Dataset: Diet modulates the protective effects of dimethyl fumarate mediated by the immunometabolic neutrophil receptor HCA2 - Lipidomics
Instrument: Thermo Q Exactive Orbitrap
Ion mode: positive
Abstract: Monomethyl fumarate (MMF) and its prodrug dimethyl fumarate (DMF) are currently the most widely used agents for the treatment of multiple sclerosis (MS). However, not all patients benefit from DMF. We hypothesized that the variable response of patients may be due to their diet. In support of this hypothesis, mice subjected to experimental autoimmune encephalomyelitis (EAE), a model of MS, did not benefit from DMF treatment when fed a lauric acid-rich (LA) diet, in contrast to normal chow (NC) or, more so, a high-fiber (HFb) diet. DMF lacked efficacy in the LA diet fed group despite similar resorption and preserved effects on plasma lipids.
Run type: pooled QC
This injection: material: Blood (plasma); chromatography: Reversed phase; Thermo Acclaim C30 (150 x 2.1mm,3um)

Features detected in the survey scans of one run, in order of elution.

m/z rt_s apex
1684.146 628 1.1e6
1212.368 628 9.6e5
627.535 632 5.5e6
771.608 632 5.4e6
843.582 632 3.6e6
1566.141 632 3.0e6
1199.363 632 2.8e6
852.558 632 2.0e6
1608.120 632 1.9e6
1554.163 632 1.7e6
1614.150 632 1.5e6
1554.644 632 1.5e6
918.542 632 1.4e6
1528.157 632 1.2e6
1174.858 632 8.5e5
1186.354 632 7.2e5
798.542 635 3.6e6
1579.650 635 3.5e6
760.698 635 3.2e6
1149.848 635 3.2e6
1959.942 635 3.1e6
1960.443 635 2.9e6
1578.145 635 2.5e6
1610.634 635 2.3e6
2339.728 635 1.8e6
1946.931 635 1.6e6
1993.437 635 1.6e6
1584.634 635 1.4e6
1571.622 635 1.3e6
1504.168 635 1.3e6
1977.924 635 1.2e6
867.543 635 9.7e5
840.523 635 8.3e5
1680.123 635 6.9e5
1576.639 638 5.7e6
1956.928 638 5.6e6
1151.363 638 5.6e6
1956.426 638 4.8e6
1531.152 638 4.8e6
1934.935 638 3.5e6
